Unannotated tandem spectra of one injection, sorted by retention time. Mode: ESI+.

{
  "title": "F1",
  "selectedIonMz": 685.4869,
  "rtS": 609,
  "data": [[81.031, 630], [99.078, 363], [117.092, 999], [175.134, 420], [186.129, 445], [215.143, 401], [233.172, 522], [247.828, 515], [325.225, 465], [389.244, 586], [621.416, 560], [667.796, 509], [671.121, 490], [679.352, 356], [679.481, 427], [679.816, 369], [681.762, 331], [682.565, 331]]
}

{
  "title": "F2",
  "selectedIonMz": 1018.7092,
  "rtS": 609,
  "data": [[87.044, 174], [99.076, 46], [115.075, 47], [117.093, 46], [233.173, 48], [273.192, 43], [337.100, 69], [429.299, 66], [563.364, 51], [990.198, 72], [995.171, 45], [1014.245, 43], [1015.008, 49], [1015.220, 94], [1015.707, 143], [1016.231, 258], [1016.717, 130], [1018.711, 999]]
}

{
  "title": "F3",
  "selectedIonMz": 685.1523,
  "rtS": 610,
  "data": [[87.044, 839], [117.091, 999], [175.133, 743], [215.155, 512], [244.160, 621], [255.155, 500], [267.175, 692], [273.185, 436], [302.210, 429], [305.872, 570], [380.244, 404], [389.252, 397], [409.777, 423], [438.306, 563], [447.297, 666], [496.329, 538], [563.395, 455], [667.470, 436]]
}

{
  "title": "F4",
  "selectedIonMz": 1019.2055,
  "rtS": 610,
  "data": [[87.045, 91], [737.501, 39], [738.497, 44], [793.531, 36], [795.552, 56], [796.562, 43], [932.649, 34], [990.199, 42], [990.687, 53], [995.169, 43], [995.694, 69], [1015.202, 131], [1015.712, 137], [1016.220, 89], [1016.730, 162], [1017.237, 127], [1017.693, 551], [1019.209, 999]]
}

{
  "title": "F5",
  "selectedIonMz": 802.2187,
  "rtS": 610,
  "data": [[81.032, 354], [87.045, 809], [99.085, 194], [115.075, 240], [117.091, 236], [229.143, 400], [513.317, 198], [611.403, 198], [612.412, 219], [784.195, 198], [798.917, 253], [799.240, 455], [799.508, 207], [799.587, 358], [799.630, 278], [800.038, 211], [800.481, 261], [800.551, 999]]
}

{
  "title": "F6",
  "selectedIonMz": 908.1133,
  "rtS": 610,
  "data": [[117.092, 68], [157.127, 73], [305.870, 96], [458.301, 64], [554.887, 92], [699.477, 74], [738.569, 232], [739.562, 145], [795.549, 81], [805.534, 63], [872.606, 64], [903.636, 77], [904.126, 76], [905.135, 199], [905.311, 82], [905.659, 267], [906.151, 148], [908.123, 999]]
}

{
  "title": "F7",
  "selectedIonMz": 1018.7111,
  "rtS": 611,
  "data": [[87.044, 49], [233.167, 22], [293.030, 23], [337.112, 22], [679.463, 47], [795.547, 30], [911.653, 27], [967.504, 25], [994.683, 45], [995.178, 24], [1011.188, 23], [1015.221, 116], [1015.422, 26], [1015.717, 125], [1016.045, 37], [1016.222, 190], [1016.726, 217], [1018.707, 999]]
}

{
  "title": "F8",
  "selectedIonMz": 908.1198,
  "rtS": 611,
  "data": [[117.091, 74], [175.138, 91], [244.173, 66], [365.128, 56], [371.251, 53], [408.257, 49], [738.566, 91], [739.563, 65], [863.591, 65], [885.122, 82], [885.637, 48], [904.320, 53], [904.638, 53], [905.144, 222], [905.650, 203], [906.149, 86], [906.607, 56], [908.122, 999]]
}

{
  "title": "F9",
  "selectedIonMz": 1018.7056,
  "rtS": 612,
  "data": [[81.032, 20], [87.044, 43], [117.093, 19], [157.119, 16], [795.535, 25], [853.588, 20], [911.613, 17], [971.680, 18], [990.181, 22], [995.163, 19], [995.660, 22], [1015.210, 104], [1015.626, 17], [1015.714, 210], [1016.141, 28], [1016.230, 251], [1016.732, 167], [1018.706, 999]]
}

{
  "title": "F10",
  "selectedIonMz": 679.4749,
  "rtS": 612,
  "data": [[101.096, 32], [233.172, 40], [267.177, 46], [337.105, 424], [338.106, 71], [365.136, 999], [366.139, 197], [367.139, 46], [438.283, 35], [631.402, 40], [676.451, 48], [676.785, 62], [677.125, 89], [677.409, 111], [677.456, 103], [679.466, 51]]
}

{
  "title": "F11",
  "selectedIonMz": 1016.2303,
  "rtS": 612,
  "data": [[87.045, 999], [117.092, 561], [145.082, 496], [158.962, 338], [186.120, 410], [345.215, 431], [389.256, 381], [563.375, 381], [737.501, 539], [795.544, 690], [972.181, 345], [994.669, 431], [995.163, 352], [995.681, 417], [1011.689, 374], [1012.721, 554], [1013.743, 769], [1014.245, 417]]
}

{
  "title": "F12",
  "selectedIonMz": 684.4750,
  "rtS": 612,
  "data": [[87.044, 999], [101.098, 480], [117.089, 978], [186.124, 668], [233.179, 299], [248.163, 432], [365.144, 522], [367.141, 331], [389.261, 526], [409.263, 310], [447.291, 404], [467.314, 682], [496.329, 390], [496.835, 351], [621.430, 432], [677.459, 317], [679.477, 539], [684.478, 696]]
}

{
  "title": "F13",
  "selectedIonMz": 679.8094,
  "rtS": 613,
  "data": [[81.032, 34], [99.081, 32], [117.090, 94], [186.124, 46], [267.177, 36], [337.106, 461], [338.107, 72], [365.136, 999], [366.140, 171], [676.784, 109], [677.125, 152], [677.407, 115], [677.454, 87]]
}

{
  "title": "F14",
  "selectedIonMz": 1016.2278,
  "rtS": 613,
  "data": [[87.043, 999], [99.084, 346], [200.129, 341], [233.174, 352], [319.210, 387], [447.287, 323], [505.339, 676], [563.383, 392], [621.418, 652], [679.455, 392], [701.512, 473], [738.506, 427], [994.692, 681], [995.177, 889], [995.683, 323], [1013.225, 635], [1013.725, 491], [1014.279, 433]]
}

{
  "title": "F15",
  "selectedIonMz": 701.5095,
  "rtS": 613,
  "data": [[97.063, 77], [99.078, 82], [327.225, 127], [365.140, 105], [389.228, 72], [419.251, 359], [420.256, 98], [675.448, 69], [686.802, 103], [687.136, 79], [698.000, 72], [698.454, 404], [698.555, 84], [698.960, 255], [699.475, 420], [699.930, 100], [699.979, 303], [701.505, 999]]
}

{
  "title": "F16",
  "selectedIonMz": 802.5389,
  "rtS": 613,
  "data": [[87.042, 139], [99.081, 55], [101.098, 60], [186.122, 71], [203.130, 56], [229.144, 57], [258.161, 90], [313.195, 80], [389.257, 77], [485.291, 57], [505.356, 58], [783.876, 74], [798.531, 67], [798.575, 65], [799.543, 145], [800.555, 281], [800.890, 374], [802.542, 999]]
}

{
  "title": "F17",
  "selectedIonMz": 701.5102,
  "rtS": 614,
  "data": [[81.032, 34], [87.043, 65], [206.142, 36], [325.219, 31], [365.133, 126], [401.250, 41], [419.256, 177], [420.259, 39], [554.383, 39], [698.392, 47], [698.457, 364], [698.573, 48], [698.805, 32], [698.957, 355], [699.465, 193], [699.621, 37], [699.980, 257], [701.509, 999]]
}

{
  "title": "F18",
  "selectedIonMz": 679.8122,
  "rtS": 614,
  "data": [[81.031, 49], [87.043, 49], [117.090, 112], [186.121, 36], [233.176, 58], [337.104, 445], [339.109, 38], [365.136, 999], [366.139, 211], [380.249, 44], [409.269, 43], [447.292, 41], [467.314, 42], [676.460, 31], [676.795, 57], [677.120, 80], [677.411, 163]]
}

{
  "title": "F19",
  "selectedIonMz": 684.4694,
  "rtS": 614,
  "data": [[87.043, 714], [99.080, 446], [117.090, 999], [175.131, 579], [186.125, 377], [215.141, 387], [229.142, 391], [244.169, 437], [247.832, 812], [273.186, 482], [305.872, 679], [351.220, 361], [438.289, 351], [447.294, 415], [505.338, 444], [621.422, 444], [679.467, 500], [684.463, 505]]
}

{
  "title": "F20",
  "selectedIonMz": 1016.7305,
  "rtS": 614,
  "data": [[87.045, 573], [117.093, 325], [175.136, 161], [313.196, 197], [505.333, 186], [621.426, 206], [679.528, 245], [701.520, 188], [737.506, 161], [796.554, 157], [854.591, 164], [931.122, 199], [994.683, 197], [995.183, 312], [996.176, 159], [1012.739, 168], [1015.205, 741], [1016.728, 999]]
}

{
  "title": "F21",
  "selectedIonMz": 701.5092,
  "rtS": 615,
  "data": [[175.129, 51], [327.223, 69], [365.135, 126], [401.239, 31], [409.287, 27], [419.253, 506], [420.252, 59], [421.271, 35], [535.039, 27], [552.039, 29], [552.966, 24], [653.990, 25], [681.777, 33], [698.456, 252], [698.952, 319], [699.481, 254], [699.973, 216], [701.510, 999]]
}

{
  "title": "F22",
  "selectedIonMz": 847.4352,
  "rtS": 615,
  "data": [[451.276, 35], [676.494, 35], [679.470, 92], [679.527, 999], [680.535, 429], [681.527, 137], [687.472, 36], [727.488, 30], [805.535, 50], [843.505, 36], [843.567, 225], [844.070, 201], [844.572, 288], [844.669, 32], [845.069, 160], [845.532, 36], [845.594, 148], [847.429, 109]]
}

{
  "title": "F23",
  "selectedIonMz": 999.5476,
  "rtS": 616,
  "data": [[337.104, 999], [338.108, 178], [339.111, 35], [685.436, 155], [686.437, 63], [687.439, 30]]
}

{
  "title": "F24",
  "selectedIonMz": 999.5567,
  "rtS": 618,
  "data": [[337.106, 999], [338.108, 230], [339.110, 31], [685.438, 205], [686.444, 84]]
}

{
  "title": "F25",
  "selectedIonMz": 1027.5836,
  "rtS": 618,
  "data": [[365.137, 999], [366.142, 180], [685.437, 101], [1025.674, 38], [1027.587, 33]]
}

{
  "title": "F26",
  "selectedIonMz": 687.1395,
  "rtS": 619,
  "data": [[685.149, 35], [685.436, 999], [687.139, 745]]
}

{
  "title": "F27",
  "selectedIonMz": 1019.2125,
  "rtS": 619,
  "data": [[87.044, 34], [99.080, 17], [505.336, 24], [563.382, 21], [621.408, 15], [679.467, 23], [795.542, 25], [853.588, 14], [994.674, 23], [995.185, 19], [995.680, 20], [1015.203, 22], [1015.712, 45], [1016.233, 61], [1016.732, 135], [1017.234, 57], [1017.685, 247], [1019.212, 999]]
}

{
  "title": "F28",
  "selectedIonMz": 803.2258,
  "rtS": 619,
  "data": [[87.045, 96], [175.131, 62], [186.124, 58], [306.204, 38], [313.209, 43], [612.408, 42], [641.934, 43], [701.485, 42], [795.540, 76], [799.237, 57], [799.563, 74], [799.915, 61], [800.033, 38], [800.547, 94], [800.901, 99], [801.231, 335], [801.573, 175], [803.223, 999]]
}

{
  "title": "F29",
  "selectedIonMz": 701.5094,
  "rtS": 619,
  "data": [[117.091, 56], [175.133, 50], [267.181, 36], [315.194, 36], [325.200, 42], [327.230, 74], [337.099, 38], [365.139, 106], [419.254, 314], [420.254, 72], [681.447, 36], [698.460, 294], [698.957, 322], [699.478, 268], [699.565, 59], [699.850, 48], [699.979, 240], [701.510, 999]]
}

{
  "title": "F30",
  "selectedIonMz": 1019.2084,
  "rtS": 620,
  "data": [[87.043, 19], [117.090, 12], [389.251, 17], [505.336, 19], [621.417, 18], [679.458, 18], [680.466, 17], [701.508, 13], [795.531, 14], [911.617, 14], [1015.199, 26], [1015.704, 45], [1016.141, 13], [1016.226, 148], [1016.728, 188], [1017.229, 112], [1017.680, 183], [1019.207, 999]]
}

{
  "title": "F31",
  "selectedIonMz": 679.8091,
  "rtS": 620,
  "data": [[87.043, 103], [117.090, 136], [247.830, 116], [337.105, 634], [365.136, 999], [366.138, 290], [383.139, 97], [389.250, 77], [438.288, 75], [447.293, 169], [495.265, 235], [496.273, 80], [505.336, 95], [551.329, 204], [607.391, 191], [663.455, 373], [664.455, 178], [677.408, 252]]
}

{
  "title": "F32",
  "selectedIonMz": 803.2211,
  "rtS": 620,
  "data": [[87.043, 35], [117.092, 52], [175.131, 71], [186.125, 40], [197.116, 32], [409.266, 37], [447.299, 47], [467.305, 36], [496.330, 41], [554.360, 43], [799.512, 34], [799.571, 55], [800.247, 39], [800.555, 62], [800.886, 53], [801.231, 109], [801.567, 192], [803.219, 999]]
}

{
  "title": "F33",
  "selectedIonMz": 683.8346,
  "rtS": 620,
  "data": [[87.044, 535], [117.091, 739], [186.123, 498], [267.176, 511], [365.135, 570], [366.138, 492], [389.252, 835], [438.282, 578], [439.201, 667], [447.293, 999], [495.266, 704], [496.323, 515], [551.328, 669], [563.375, 837], [607.389, 663], [663.454, 576], [679.463, 870], [680.472, 521]]
}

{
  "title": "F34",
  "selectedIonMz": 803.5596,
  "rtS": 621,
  "data": [[87.043, 64], [101.094, 96], [117.089, 77], [157.123, 68], [186.122, 71], [233.176, 61], [313.200, 64], [363.922, 99], [389.258, 59], [525.352, 63], [554.366, 67], [738.496, 60], [787.210, 60], [800.548, 76], [801.227, 291], [801.569, 317], [801.903, 182], [803.554, 999]]
}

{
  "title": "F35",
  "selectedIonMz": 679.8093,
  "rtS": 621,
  "data": [[117.090, 126], [175.133, 82], [247.835, 88], [337.106, 489], [338.111, 201], [365.135, 999], [366.138, 229], [439.199, 96], [447.291, 81], [467.308, 84], [495.262, 106], [496.271, 123], [505.333, 94], [551.326, 159], [607.386, 114], [663.456, 284], [664.455, 138], [677.410, 180]]
}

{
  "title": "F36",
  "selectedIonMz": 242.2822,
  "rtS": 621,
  "data": [[85.099, 51], [86.104, 48], [115.963, 26], [184.091, 36], [201.058, 29], [242.284, 999]]
}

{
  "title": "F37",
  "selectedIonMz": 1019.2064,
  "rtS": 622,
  "data": [[87.044, 23], [117.090, 15], [447.296, 18], [505.333, 25], [563.372, 25], [621.422, 22], [679.449, 18], [680.469, 13], [737.499, 20], [994.651, 18], [995.688, 16], [1015.208, 36], [1015.713, 27], [1016.224, 64], [1016.728, 142], [1017.232, 90], [1017.686, 125], [1019.211, 999]]
}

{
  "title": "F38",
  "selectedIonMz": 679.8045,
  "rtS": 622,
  "data": [[117.089, 157], [186.124, 71], [337.104, 543], [338.106, 91], [365.136, 999], [366.139, 194], [380.240, 63], [409.264, 100], [438.286, 84], [439.202, 77], [447.290, 75], [495.267, 105], [551.325, 85], [552.332, 65], [554.875, 72], [663.455, 206], [664.450, 109], [677.410, 193]]
}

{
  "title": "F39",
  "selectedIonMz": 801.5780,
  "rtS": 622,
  "data": [[87.044, 999], [117.092, 370], [175.133, 539], [247.827, 338], [291.213, 391], [313.194, 370], [337.101, 380], [389.252, 444], [409.285, 328], [438.282, 539], [496.827, 359], [505.321, 344], [525.351, 391], [563.378, 719], [670.951, 428], [795.545, 555], [799.602, 545], [800.036, 380]]
}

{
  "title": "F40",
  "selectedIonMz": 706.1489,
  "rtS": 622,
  "data": [[87.045, 41], [115.074, 68], [117.093, 72], [175.136, 37], [244.167, 41], [247.155, 52], [365.136, 999], [366.138, 207], [420.256, 43], [686.798, 130], [687.141, 105], [687.474, 144], [687.550, 39], [687.793, 52], [703.435, 54], [703.474, 51], [704.472, 98], [706.142, 315]]
}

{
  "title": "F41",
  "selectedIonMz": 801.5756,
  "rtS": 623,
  "data": [[87.044, 269], [117.091, 158], [157.121, 209], [267.182, 193], [305.873, 154], [325.218, 163], [381.940, 147], [409.270, 161], [438.283, 135], [563.371, 184], [687.134, 149], [795.544, 285], [796.545, 145], [799.222, 165], [799.543, 172], [799.596, 145], [800.029, 165], [801.564, 999]]
}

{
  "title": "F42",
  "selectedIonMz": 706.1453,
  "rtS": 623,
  "data": [[81.032, 53], [200.114, 44], [215.140, 42], [243.150, 48], [257.160, 40], [325.226, 47], [365.135, 999], [366.140, 224], [521.881, 40], [686.801, 178], [687.135, 81], [687.478, 112], [687.800, 50], [703.521, 58], [703.817, 138], [704.157, 50], [704.477, 158], [706.148, 607]]
}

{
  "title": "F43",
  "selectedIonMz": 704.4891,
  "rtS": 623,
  "data": [[87.043, 132], [99.079, 45], [175.131, 56], [226.951, 37], [233.169, 36], [235.163, 40], [266.838, 39], [351.695, 39], [365.135, 999], [366.142, 98], [417.256, 88], [419.259, 56], [420.258, 56], [686.808, 88], [701.503, 141], [702.491, 44], [702.535, 64], [704.484, 119]]
}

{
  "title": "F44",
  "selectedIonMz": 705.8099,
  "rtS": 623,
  "data": [[81.033, 33], [87.046, 32], [99.080, 55], [175.135, 41], [244.167, 38], [305.868, 32], [337.092, 35], [365.077, 32], [365.136, 999], [366.138, 136], [686.809, 89], [687.132, 142], [687.807, 38], [702.520, 46], [703.000, 40], [703.827, 92], [704.145, 84], [705.810, 539]]
}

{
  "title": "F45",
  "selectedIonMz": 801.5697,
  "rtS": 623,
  "data": [[87.041, 321], [99.079, 192], [117.088, 339], [215.145, 204], [389.263, 227], [409.266, 241], [438.288, 224], [447.295, 247], [467.299, 279], [496.331, 198], [554.376, 195], [583.392, 373], [621.419, 284], [679.457, 273], [687.138, 319], [795.561, 301], [799.547, 365], [801.575, 999]]
}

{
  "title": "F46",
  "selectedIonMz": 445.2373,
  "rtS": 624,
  "data": [[107.963, 48], [123.081, 26], [179.063, 32], [184.889, 31], [187.042, 38], [193.015, 32], [244.188, 29], [333.108, 48], [341.186, 43], [342.191, 27], [389.171, 95], [390.182, 40], [399.228, 69], [416.971, 30], [442.175, 35], [443.216, 43], [443.334, 331], [445.238, 999]]
}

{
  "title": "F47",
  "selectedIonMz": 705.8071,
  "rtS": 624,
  "data": [[87.043, 98], [117.090, 70], [203.126, 58], [215.148, 31], [313.202, 30], [365.135, 999], [366.142, 193], [367.136, 39], [679.465, 37], [684.457, 35], [686.809, 70], [687.136, 132], [701.984, 30], [703.505, 43], [703.596, 39], [703.822, 99], [704.160, 159], [705.808, 594]]
}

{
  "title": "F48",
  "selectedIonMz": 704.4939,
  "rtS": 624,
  "data": [[81.031, 79], [87.044, 130], [175.134, 60], [233.172, 56], [243.098, 50], [247.832, 74], [258.166, 50], [363.917, 91], [365.135, 999], [366.137, 141], [371.243, 67], [554.368, 51], [686.819, 65], [687.121, 95], [700.983, 51], [701.452, 68], [701.509, 73], [702.498, 120]]
}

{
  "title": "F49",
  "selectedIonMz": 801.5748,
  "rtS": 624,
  "data": [[87.038, 193], [99.079, 262], [117.090, 210], [291.214, 134], [302.210, 163], [389.256, 210], [409.265, 203], [447.292, 171], [467.312, 289], [496.323, 199], [525.347, 159], [554.380, 208], [612.913, 146], [795.550, 273], [796.542, 214], [799.583, 145], [800.039, 146], [801.576, 999]]
}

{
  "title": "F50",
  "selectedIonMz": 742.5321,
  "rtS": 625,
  "data": [[101.069, 310], [233.146, 281], [331.213, 274], [337.111, 366], [460.271, 999], [563.759, 274], [607.486, 295], [679.457, 288], [686.790, 978], [687.147, 739], [687.460, 450], [687.829, 288], [738.505, 274], [739.004, 359], [739.270, 507], [739.509, 598], [739.581, 422], [739.844, 387]]
}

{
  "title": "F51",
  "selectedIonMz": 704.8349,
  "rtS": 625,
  "data": [[81.030, 65], [87.045, 227], [99.086, 57], [117.090, 77], [175.133, 62], [226.952, 87], [229.149, 93], [233.173, 72], [365.135, 999], [366.136, 177], [409.268, 56], [524.846, 59], [563.381, 60], [641.455, 55], [686.804, 69], [687.135, 72], [690.467, 56], [704.826, 109]]
}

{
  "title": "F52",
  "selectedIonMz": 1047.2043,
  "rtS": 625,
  "data": [[87.043, 77], [371.245, 44], [505.338, 44], [621.412, 48], [661.469, 46], [1008.981, 45], [1018.703, 66], [1019.686, 57], [1023.699, 117], [1024.114, 44], [1024.696, 46], [1025.221, 54], [1030.602, 40], [1044.229, 208], [1044.715, 302], [1044.911, 41], [1045.237, 264], [1047.205, 999]]
}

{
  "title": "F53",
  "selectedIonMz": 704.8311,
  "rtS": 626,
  "data": [[87.044, 294], [117.090, 216], [175.128, 82], [203.132, 92], [229.139, 69], [247.162, 60], [267.177, 68], [331.214, 72], [365.136, 999], [366.142, 198], [409.269, 78], [409.770, 74], [679.450, 74], [686.804, 85], [701.513, 72], [702.515, 56], [703.006, 56], [704.821, 243]]
}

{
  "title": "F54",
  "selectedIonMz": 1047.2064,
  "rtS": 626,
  "data": [[87.042, 107], [203.132, 39], [1000.705, 32], [1014.731, 25], [1024.213, 41], [1024.717, 87], [1025.248, 33], [1038.879, 27], [1039.615, 32], [1042.266, 26], [1044.141, 27], [1044.230, 118], [1044.652, 51], [1044.742, 182], [1045.238, 163], [1045.543, 24], [1045.642, 24], [1047.207, 999]]
}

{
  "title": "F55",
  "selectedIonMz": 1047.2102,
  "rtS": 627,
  "data": [[87.043, 97], [99.080, 31], [313.205, 23], [559.511, 33], [795.535, 30], [1019.379, 23], [1023.702, 27], [1024.205, 57], [1024.704, 29], [1043.269, 23], [1044.132, 27], [1044.225, 182], [1044.604, 26], [1044.653, 29], [1044.729, 153], [1045.236, 135], [1045.648, 38], [1047.210, 999]]
}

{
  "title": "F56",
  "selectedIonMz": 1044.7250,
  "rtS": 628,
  "data": [[87.047, 179], [117.087, 114], [161.090, 91], [313.190, 124], [428.285, 98], [447.288, 119], [640.418, 86], [709.516, 86], [795.549, 189], [912.617, 111], [1020.256, 88], [1023.688, 212], [1024.191, 250], [1024.692, 237], [1041.691, 187], [1042.246, 139], [1042.762, 381], [1044.727, 999]]
}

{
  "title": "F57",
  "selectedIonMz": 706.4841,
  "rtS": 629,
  "data": [[81.031, 30], [87.044, 73], [99.079, 28], [117.090, 54], [186.124, 40], [200.121, 35], [267.173, 33], [273.184, 31], [305.873, 27], [306.213, 33], [365.135, 366], [366.140, 68], [703.821, 100], [704.154, 80], [704.487, 128], [704.834, 113], [704.973, 37], [706.482, 999]]
}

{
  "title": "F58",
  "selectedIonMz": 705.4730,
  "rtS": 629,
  "data": [[81.032, 60], [87.045, 131], [102.100, 62], [117.090, 148], [175.129, 65], [186.124, 92], [267.171, 65], [273.191, 70], [365.136, 586], [366.138, 135], [389.247, 63], [438.285, 55], [447.297, 107], [505.331, 68], [679.447, 74], [681.467, 64], [703.815, 134], [705.469, 999]]
}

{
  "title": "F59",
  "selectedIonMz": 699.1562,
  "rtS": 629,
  "data": [[81.032, 243], [87.044, 861], [117.090, 603], [175.131, 389], [186.123, 374], [337.101, 287], [389.255, 254], [423.259, 236], [503.314, 240], [559.517, 857], [560.522, 567], [621.407, 236], [679.469, 327], [696.129, 523], [696.462, 999], [696.812, 974], [697.132, 243], [697.465, 243]]
}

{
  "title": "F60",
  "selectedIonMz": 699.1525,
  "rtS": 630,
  "data": [[81.029, 219], [87.043, 416], [101.095, 209], [115.075, 190], [117.089, 284], [200.119, 182], [233.173, 289], [244.168, 445], [409.768, 185], [559.525, 357], [560.513, 224], [621.424, 187], [679.456, 175], [695.465, 236], [696.134, 401], [696.471, 999], [696.810, 258], [697.138, 394]]
}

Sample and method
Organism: Homo sapiens
Instrument: maXis
Run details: material: feces
Dataset: Danone fermentation study
